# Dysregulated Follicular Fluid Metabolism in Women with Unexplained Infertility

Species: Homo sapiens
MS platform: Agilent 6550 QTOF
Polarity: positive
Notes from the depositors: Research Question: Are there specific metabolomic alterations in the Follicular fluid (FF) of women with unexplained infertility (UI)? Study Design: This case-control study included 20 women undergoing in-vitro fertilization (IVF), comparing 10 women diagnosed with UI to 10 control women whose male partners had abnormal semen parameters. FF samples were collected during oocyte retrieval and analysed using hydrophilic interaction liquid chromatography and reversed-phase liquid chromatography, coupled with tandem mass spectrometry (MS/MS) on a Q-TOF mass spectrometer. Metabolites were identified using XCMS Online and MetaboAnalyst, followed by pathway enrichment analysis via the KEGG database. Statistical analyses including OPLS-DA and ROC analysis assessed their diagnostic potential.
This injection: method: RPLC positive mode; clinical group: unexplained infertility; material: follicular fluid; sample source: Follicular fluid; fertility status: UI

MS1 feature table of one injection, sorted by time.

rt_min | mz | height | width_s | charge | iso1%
9.14 | 975.6613 | 6.0e3 | 21 | - | -
9.14 | 787.9735 | 5.6e3 | 33 | - | -
9.14 | 743.9222 | 5.6e3 | 12 | - | -
9.14 | 725.4578 | 5.1e3 | 21 | - | -
9.14 | 620.3723 | 5.0e3 | 15 | - | -
9.14 | 617.4175 | 5.0e3 | 15 | - | -
9.20 | 747.4400 | 2.4e4 | 27 | 1 | 40
9.20 | 501.6269 | 2.3e4 | 15 | 3 | 78
9.20 | 534.2881 | 2.0e4 | 73 | - | -
9.20 | 601.8496 | 1.6e4 | 15 | 2 | 58
9.20 | 508.9550 | 1.4e4 | 18 | 3 | 84
9.20 | 590.8590 | 1.3e4 | 12 | 2 | 85
9.20 | 341.2566 | 1.1e4 | 33 | - | -
9.20 | 570.4464 | 9.8e3 | 23 | - | -
9.20 | 977.6738 | 8.1e3 | 24 | 1 | 51
9.20 | 788.9810 | 8.1e3 | 21 | 2 | 89
9.20 | 776.9735 | 6.8e3 | 27 | - | -
9.20 | 604.4315 | 6.6e3 | 33 | - | -
9.20 | 777.4521 | 6.0e3 | 12 | - | -
9.20 | 685.4628 | 4.2e3 | 12 | - | -
9.24 | 791.4664 | 2.5e4 | 26 | 1 | 44
9.24 | 773.9507 | 1.8e4 | 15 | - | -
9.24 | 516.6375 | 1.7e4 | 12 | 3 | 47
9.24 | 530.3443 | 1.5e4 | 39 | - | -
9.24 | 523.9668 | 1.4e4 | 15 | - | -
9.24 | 707.4453 | 1.1e4 | 27 | - | -
9.24 | 528.8157 | 9.4e3 | 24 | - | -
9.24 | 613.8861 | 7.4e3 | 12 | - | -
9.24 | 706.4989 | 6.9e3 | 27 | 1 | 51
9.24 | 683.4244 | 6.9e3 | 27 | - | -
9.24 | 240.2642 | 6.6e3 | 32 | - | -
9.24 | 540.3189 | 6.6e3 | 36 | - | -
9.24 | 798.9596 | 6.1e3 | 24 | - | -
9.24 | 769.4852 | 5.5e3 | 20 | - | -
9.24 | 536.2962 | 3.9e3 | 24 | - | -
9.30 | 623.8626 | 2.1e4 | 15 | 2 | 67
9.30 | 612.8713 | 1.6e4 | 12 | - | -
9.30 | 420.2682 | 1.5e4 | 15 | - | -
9.30 | 432.2800 | 1.2e4 | 30 | - | -
9.30 | 352.3151 | 1.2e4 | 27 | - | -
9.30 | 751.4708 | 1.2e4 | 27 | - | -
9.30 | 485.2687 | 6.8e3 | 12 | - | -
9.30 | 353.2602 | 5.8e3 | 24 | - | -
9.30 | 541.3212 | 5.7e3 | 23 | - | -
9.30 | 648.4565 | 5.4e3 | 24 | - | -
9.30 | 376.3139 | 4.7e3 | 17 | - | -
9.30 | 339.2834 | 4.3e3 | 42 | - | -
9.34 | 835.4911 | 2.2e4 | 27 | 1 | 43
9.34 | 432.2055 | 2.0e4 | 30 | 1 | 25
9.34 | 530.9760 | 1.7e4 | 15 | - | -
9.34 | 399.3190 | 1.6e4 | 39 | - | -
9.34 | 531.3199 | 1.6e4 | 15 | - | -
9.34 | 532.3299 | 1.6e4 | 33 | - | -
9.34 | 538.3066 | 1.1e4 | 15 | 3 | 91
9.34 | 795.9639 | 1.1e4 | 15 | - | -
9.34 | 554.4190 | 1.0e4 | 27 | - | -
9.34 | 462.2331 | 1.0e4 | 34 | - | -
9.34 | 576.2716 | 9.8e3 | 122 | - | -
9.34 | 424.2839 | 8.3e3 | 27 | - | -
9.34 | 570.2542 | 8.2e3 | 66 | - | -
9.34 | 481.1851 | 8.1e3 | 27 | - | -
9.34 | 280.6507 | 7.9e3 | 30 | - | -
9.34 | 649.7149 | 6.3e3 | 12 | 3 | 76
9.34 | 481.2616 | 6.0e3 | 18 | - | -
9.34 | 437.1594 | 5.3e3 | 12 | - | -
9.34 | 439.1573 | 5.1e3 | 15 | - | -
9.34 | 750.5240 | 5.0e3 | 15 | - | -
9.34 | 727.4508 | 4.9e3 | 18 | - | -
9.34 | 335.2888 | 4.8e3 | 19 | - | -
9.39 | 818.4905 | 2.7e4 | 18 | 2 | 75
9.39 | 504.2620 | 2.6e4 | 37 | 1 | 32
9.39 | 358.3620 | 2.4e4 | 24 | 1 | 24
9.39 | 434.9431 | 2.2e4 | 14 | 3 | 69
9.39 | 634.8849 | 1.7e4 | 33 | 2 | 114
9.39 | 429.2711 | 1.7e4 | 12 | - | -
9.39 | 483.1831 | 9.1e3 | 24 | - | -
9.39 | 571.2683 | 8.3e3 | 58 | - | -
9.39 | 664.3969 | 7.9e3 | 14 | 3 | 85
9.39 | 580.2861 | 6.8e3 | 79 | - | -
9.39 | 379.2773 | 5.6e3 | 24 | - | -
9.39 | 602.2861 | 4.9e3 | 11 | - | -
9.45 | 551.6678 | 2.4e4 | 17 | 3 | 65
9.45 | 558.6558 | 2.3e4 | 15 | 3 | 85
9.45 | 657.4091 | 2.2e4 | 17 | 2 | 62
9.45 | 645.8759 | 2.2e4 | 14 | 2 | 76
9.45 | 598.4439 | 2.1e4 | 27 | 1 | 33
9.45 | 840.5079 | 1.8e4 | 15 | 2 | 75
9.45 | 828.9672 | 1.7e4 | 15 | 2 | 84
9.45 | 795.4967 | 1.0e4 | 27 | - | -
9.45 | 415.3140 | 1.0e4 | 33 | - | -
9.45 | 553.3205 | 9.8e3 | 17 | - | -
9.45 | 525.2113 | 8.1e3 | 27 | - | -
9.45 | 527.2091 | 7.7e3 | 24 | - | -
9.45 | 437.7841 | 7.4e3 | 24 | - | -
9.45 | 289.6358 | 5.8e3 | 35 | - | -
9.45 | 354.3304 | 4.4e3 | 14 | - | -
9.45 | 404.2877 | 4.2e3 | 11 | - | -
9.49 | 667.8888 | 2.5e4 | 12 | 2 | 73
9.49 | 443.9427 | 2.4e4 | 12 | 3 | 73
9.49 | 446.2969 | 1.8e4 | 27 | 2 | 45
9.49 | 879.5167 | 1.6e4 | 30 | 1 | 46
9.49 | 566.6801 | 1.3e4 | 18 | - | -
9.49 | 451.2713 | 1.2e4 | 12 | - | -
9.49 | 284.2894 | 1.0e4 | 27 | - | -
9.49 | 426.3000 | 9.5e3 | 27 | - | -
9.49 | 413.2992 | 8.5e3 | 30 | - | -
9.49 | 679.0655 | 7.0e3 | 12 | - | -
9.49 | 839.5217 | 6.9e3 | 20 | - | -
9.49 | 558.3008 | 6.4e3 | 12 | - | -
9.49 | 648.3745 | 6.2e3 | 24 | - | -
9.49 | 448.7747 | 5.8e3 | 20 | - | -
9.49 | 407.3091 | 5.7e3 | 15 | - | -
9.49 | 567.8434 | 5.6e3 | 12 | - | -
9.49 | 569.2370 | 5.3e3 | 15 | - | -
9.54 | 682.4620 | 2.4e4 | 24 | 1 | 36
9.54 | 810.5456 | 1.9e4 | 28 | 1 | 44
9.54 | 592.3174 | 1.8e4 | 36 | 1 | 33
9.54 | 656.8980 | 1.6e4 | 30 | - | -
9.54 | 529.3229 | 1.6e4 | 27 | 2 | 46
9.54 | 566.0039 | 1.5e4 | 12 | 1 | 43
9.54 | 573.6656 | 1.4e4 | 12 | - | -
9.54 | 862.5161 | 1.0e4 | 15 | 2 | 78
9.54 | 850.9797 | 9.2e3 | 12 | 2 | 102
9.54 | 565.8681 | 8.4e3 | 21 | - | -
9.54 | 462.2687 | 6.2e3 | 30 | - | -
9.54 | 428.3661 | 4.6e3 | 12 | - | -
9.59 | 310.3053 | 1.7e4 | 28 | - | -
9.59 | 581.0199 | 1.4e4 | 15 | 3 | 89
9.59 | 448.3139 | 1.2e4 | 25 | 2 | 51
9.59 | 588.0066 | 1.1e4 | 12 | 3 | 110
9.59 | 923.5418 | 1.1e4 | 28 | 1 | 48
9.59 | 459.7969 | 1.0e4 | 24 | - | -
9.59 | 589.8566 | 1.0e4 | 22 | 2 | 92
9.59 | 594.3824 | 9.8e3 | 27 | - | -
9.59 | 358.2218 | 7.7e3 | 39 | - | -
9.59 | 470.7878 | 7.6e3 | 22 | - | -
9.59 | 439.8001 | 6.0e3 | 13 | - | -
9.59 | 647.4213 | 5.5e3 | 15 | - | -
9.64 | 586.3551 | 2.6e4 | 19 | 3 | 95
9.64 | 701.4348 | 2.5e4 | 18 | 2 | 65
9.64 | 611.8698 | 1.8e4 | 22 | 2 | 77
9.64 | 870.5148 | 1.8e4 | 19 | 2 | 86
9.64 | 381.2921 | 1.4e4 | 25 | - | -
9.64 | 562.3204 | 1.3e4 | 36 | 1 | 41
9.64 | 604.3027 | 1.2e4 | 36 | - | -
9.64 | 341.2996 | 1.2e4 | 31 | - | -
9.64 | 854.5707 | 1.1e4 | 24 | 1 | 49
9.64 | 481.8097 | 1.1e4 | 24 | - | -
9.64 | 492.8005 | 9.4e3 | 22 | - | -
9.64 | 281.6583 | 9.1e3 | 24 | - | -
9.64 | 595.6958 | 8.9e3 | 12 | 3 | 90
9.64 | 708.4209 | 8.4e3 | 16 | - | -
9.64 | 967.5677 | 8.1e3 | 19 | - | -
9.64 | 543.8415 | 7.2e3 | 13 | - | -
9.64 | 598.2853 | 6.9e3 | 27 | - | -
9.64 | 613.3368 | 6.6e3 | 22 | - | -
9.64 | 736.4240 | 6.6e3 | 22 | - | -
9.64 | 591.3577 | 6.0e3 | 21 | - | -
9.64 | 462.3178 | 5.1e3 | 12 | - | -
9.64 | 613.2573 | 4.8e3 | 13 | - | -
9.70 | 601.0297 | 1.7e4 | 15 | - | -
9.70 | 480.6203 | 1.6e4 | 12 | - | -
9.70 | 470.3258 | 1.5e4 | 25 | - | -
9.70 | 600.8816 | 1.2e4 | 31 | - | -
9.70 | 691.4483 | 7.4e3 | 22 | - | -
9.70 | 598.3750 | 5.8e3 | 16 | - | -
9.70 | 268.2952 | 5.6e3 | 13 | - | -
9.70 | 606.3041 | 5.0e3 | 22 | - | -
9.75 | 652.3333 | 2.4e4 | 25 | 1 | 41
9.75 | 623.4054 | 2.4e4 | 36 | 1 | 32
9.75 | 622.8925 | 1.6e4 | 25 | - | -
9.75 | 966.6431 | 1.4e4 | 25 | 1 | 52
9.75 | 492.3389 | 1.4e4 | 21 | 2 | 51
9.75 | 536.3610 | 1.2e4 | 45 | - | -
9.75 | 487.2755 | 1.2e4 | 36 | - | -
9.75 | 655.4132 | 1.1e4 | 28 | - | -
9.75 | 503.8225 | 9.7e3 | 18 | - | -
9.75 | 514.8137 | 9.4e3 | 21 | - | -
9.75 | 735.4729 | 8.1e3 | 18 | - | -
9.75 | 604.3446 | 5.6e3 | 30 | - | -
9.81 | 487.9682 | 2.4e4 | 15 | 3 | 95
9.81 | 666.9175 | 2.1e4 | 24 | - | -
9.81 | 644.9048 | 2.0e4 | 22 | - | -
9.81 | 745.4597 | 1.9e4 | 27 | 2 | 60
9.81 | 336.3205 | 1.8e4 | 27 | - | -
9.81 | 601.3888 | 1.6e4 | 39 | 2 | 51
9.81 | 514.3508 | 1.2e4 | 19 | 2 | 57
9.81 | 615.7053 | 1.1e4 | 12 | 3 | 92
9.81 | 616.3841 | 8.8e3 | 12 | - | -
9.81 | 779.4964 | 8.4e3 | 33 | - | -
9.81 | 536.8275 | 8.4e3 | 15 | - | -
9.81 | 431.3771 | 8.0e3 | 15 | - | -
9.81 | 660.4216 | 7.7e3 | 24 | - | -
9.81 | 474.3077 | 7.6e3 | 18 | - | -
9.81 | 820.4987 | 7.1e3 | 15 | - | -
9.81 | 401.3364 | 6.7e3 | 67 | - | -
9.81 | 438.2971 | 6.3e3 | 12 | - | -
9.81 | 780.4496 | 5.7e3 | 12 | - | -
9.85 | 688.9302 | 2.4e4 | 33 | - | -
9.85 | 556.3609 | 2.2e4 | 27 | 2 | 64
